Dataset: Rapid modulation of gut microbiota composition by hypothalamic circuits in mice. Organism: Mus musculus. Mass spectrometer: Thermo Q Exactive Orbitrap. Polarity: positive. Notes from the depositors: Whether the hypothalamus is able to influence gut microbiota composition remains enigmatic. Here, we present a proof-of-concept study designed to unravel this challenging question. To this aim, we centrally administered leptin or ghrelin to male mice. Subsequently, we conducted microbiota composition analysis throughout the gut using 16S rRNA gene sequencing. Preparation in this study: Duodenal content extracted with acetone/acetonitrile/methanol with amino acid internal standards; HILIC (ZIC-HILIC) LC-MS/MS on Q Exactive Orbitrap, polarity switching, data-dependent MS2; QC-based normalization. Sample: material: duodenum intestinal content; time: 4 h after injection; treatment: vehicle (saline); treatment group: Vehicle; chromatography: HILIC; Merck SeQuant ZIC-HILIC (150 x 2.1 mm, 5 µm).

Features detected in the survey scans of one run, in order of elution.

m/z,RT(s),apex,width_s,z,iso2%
316.230,95,6.9e5,10,-,-
217.118,95,6.9e5,20,-,-
132.066,95,6.2e5,13,-,-
443.286,95,6.1e5,13,-,-
413.275,95,5.2e5,16,1,-
169.097,95,3.7e5,20,-,-
401.238,95,3.4e5,20,-,-
292.227,95,2.4e5,13,-,-
240.144,95,2.2e5,19,-,-
279.170,95,1.7e5,20,-,-
301.175,95,1.1e5,46,-,-
82.053,95,9.5e4,294,-,-
142.123,95,4.6e4,49,-,-
385.244,98,1.5e6,13,1,-
246.152,98,1.2e6,16,-,-
285.075,98,9.9e5,16,-,-
192.105,98,6.9e5,16,-,-
377.228,98,5.4e5,16,-,-
498.328,98,5.2e5,13,-,-
755.560,98,4.3e5,10,1,-
388.254,98,3.6e5,20,-,-
406.233,98,2.4e5,13,-,-
401.185,98,2.1e5,10,-,-
128.107,98,1.9e5,19,-,-
250.159,98,1.5e5,13,-,-
239.139,98,1.0e5,20,-,-
256.102,102,1.3e6,13,-,-
373.106,102,1.2e6,13,-,-
139.050,102,1.0e6,10,-,-
187.108,102,1.0e6,13,-,-
164.093,102,7.8e5,13,-,-
339.053,102,7.5e5,13,-,-
356.079,102,7.2e5,13,-,-
427.291,102,4.9e5,20,-,-
323.058,102,4.5e5,13,-,-
230.165,102,3.8e5,13,-,-
404.227,102,3.4e5,13,-,-
318.173,102,3.3e5,20,-,-
198.112,102,2.6e5,10,-,-
193.159,102,2.2e5,10,-,-
229.154,102,2.1e5,20,-,-
202.107,102,2.0e5,13,-,-
135.117,102,8.0e4,23,-,-
417.216,105,1.8e6,10,-,-
716.566,105,1.6e6,13,-,-
144.982,105,1.3e6,20,-,-
363.212,105,7.5e5,10,-,-
542.355,105,6.4e5,13,-,-
424.305,105,5.9e5,10,-,-
146.980,105,5.9e5,56,-,-
484.363,105,5.6e5,16,1,-
469.302,105,3.0e5,26,-,-
227.175,105,2.7e5,13,-,-
374.227,105,2.0e5,23,-,-
204.069,105,9.8e4,20,-,-
182.081,105,7.0e4,66,-,-
158.096,105,5.7e4,82,-,-
95.063,105,4.3e4,53,-,-
376.153,108,1.3e6,13,-,-
178.090,108,9.2e5,13,-,-
346.197,108,8.1e5,13,-,-
261.144,108,8.0e5,10,-,-
83.058,108,4.9e5,39,-,-
186.076,108,3.9e5,13,-,-
432.280,108,3.6e5,16,-,-
348.158,108,3.5e5,20,-,-
290.117,108,2.5e5,13,-,-
546.309,108,2.2e5,13,-,-
483.317,108,1.3e5,16,-,-
357.212,108,1.2e5,10,-,-
446.238,108,1.2e5,13,-,-
314.171,108,1.1e5,13,-,-
326.207,108,1.1e5,23,-,-
106.052,108,6.5e4,26,-,-
110.060,108,5.7e4,75,-,-
85.061,108,3.8e4,49,-,-
154.050,111,1.5e6,13,-,-
245.149,111,3.9e5,20,-,-
154.062,111,3.2e5,16,-,-
184.097,111,1.7e5,16,-,-
316.132,111,1.6e5,16,-,-
316.186,115,1.7e6,10,-,-
373.208,115,1.6e6,13,1,-
190.090,115,1.2e6,13,-,-
291.155,115,1.1e6,13,-,-
208.064,115,8.1e5,10,-,-
290.142,115,6.7e5,16,-,-
176.038,115,6.4e5,13,-,-
360.195,115,5.9e5,16,-,-
234.185,115,4.7e5,13,-,-
277.122,115,4.5e5,10,-,-
358.197,115,4.3e5,13,-,-
376.223,115,4.2e5,16,-,-
114.055,115,3.9e5,13,-,-
224.076,115,3.9e5,19,-,-
415.255,115,3.6e5,16,-,-
247.129,115,3.4e5,16,-,-
453.307,115,3.3e5,13,-,-
390.169,115,3.2e5,16,-,-
431.232,115,2.9e5,10,-,-
194.104,115,2.9e5,10,-,-
516.299,115,2.8e5,33,1,-
411.212,115,2.7e5,13,-,-
456.223,115,2.6e5,10,-,-
251.139,115,2.6e5,10,-,-
140.082,115,2.5e5,16,-,-
218.121,115,2.2e5,10,-,-
390.235,115,2.1e5,13,-,-
401.239,115,2.1e5,20,-,-
433.211,115,2.0e5,10,-,-
457.302,115,2.0e5,16,-,-
457.265,115,1.8e5,16,-,-
272.131,115,1.8e5,13,-,-
459.281,115,1.7e5,13,-,-
127.087,115,1.6e5,23,-,-
413.239,115,1.4e5,13,-,-
199.108,115,1.3e5,13,-,-
372.213,115,1.1e5,26,-,-
141.113,115,1.1e5,72,-,-
230.102,115,1.1e5,10,-,-
233.154,115,1.1e5,13,-,-
419.195,115,9.3e4,13,-,-
356.218,115,8.1e4,16,-,-
241.118,115,7.9e4,16,-,-
405.180,115,7.5e4,13,-,-
229.118,115,6.9e4,23,-,-
416.211,115,6.9e4,13,-,-
70.065,115,5.8e4,85,-,-
156.102,118,1.4e6,10,1,-
259.165,118,5.5e5,13,-,-
176.074,118,4.3e5,13,-,-
173.128,118,4.0e5,13,-,-
340.223,118,3.5e5,13,-,-
360.212,118,3.4e5,13,1,-
444.223,118,2.9e5,13,-,-
473.297,118,2.5e5,13,-,-
476.306,118,2.1e5,13,-,-
328.186,118,2.1e5,16,-,-
470.296,118,2.0e5,13,-,-
213.123,118,1.7e5,20,-,-
480.277,118,1.6e5,29,-,-
172.097,118,1.4e5,26,-,-
528.338,118,1.3e5,13,-,-
86.096,118,1.1e5,128,-,-
215.139,118,1.0e5,16,-,-
432.260,118,8.2e4,20,-,-
195.174,118,8.2e4,30,-,-
131.118,118,4.6e4,69,-,-
344.218,121,5.7e5,13,1,-
417.234,121,3.6e5,13,-,-
155.107,121,1.5e5,19,-,-
504.248,121,1.2e5,16,-,-
555.349,121,6.3e4,26,-,-
334.143,124,8.3e5,13,-,-
298.097,124,7.8e5,10,-,-
164.074,124,6.2e5,13,-,-
844.686,124,5.2e5,13,1,23
425.239,124,3.9e5,13,-,-
185.128,124,3.8e5,16,-,-
472.222,124,3.5e5,20,1,-
190.107,124,2.9e5,30,-,-
123.085,124,2.8e5,20,-,-
296.160,124,2.4e5,16,-,-
155.118,124,2.0e5,52,-,-
480.332,124,1.1e5,26,-,-
168.102,124,7.7e4,20,-,-
385.185,124,7.7e4,16,-,-
444.245,128,1.4e6,13,1,-
669.414,128,1.1e6,13,1,-
551.285,128,8.9e5,10,-,-
183.113,128,6.8e5,13,-,-
461.271,128,5.9e5,13,-,-
342.202,128,4.5e5,16,-,-
141.004,128,3.8e5,13,-,-
332.163,128,2.5e5,20,-,-
302.171,128,2.4e5,13,-,-
818.670,128,1.9e5,16,1,-
441.270,128,1.7e5,13,-,-
320.160,128,1.1e5,13,-,-
455.286,128,8.8e4,13,-,-
387.201,128,7.8e4,13,-,-
832.687,128,5.2e4,13,-,-
112.087,128,3.7e4,69,-,-
97.076,128,3.5e4,56,-,-
408.293,131,1.6e6,13,1,-
278.211,131,3.9e5,13,-,-
884.543,131,3.7e5,13,1,-
169.097,131,3.7e5,13,-,-
389.185,131,3.0e5,16,-,-
139.112,131,2.2e5,13,-,-
762.608,131,2.2e5,10,-,-
229.154,131,1.8e5,13,-,-
790.639,131,1.6e5,13,-,-
552.375,131,1.3e5,16,-,-
466.316,131,1.2e5,16,-,-
520.332,131,1.2e5,13,-,-
447.260,131,1.0e5,16,-,-
860.543,131,7.1e4,13,-,-
734.577,134,1.5e6,13,1,-
274.139,134,1.1e6,13,-,-
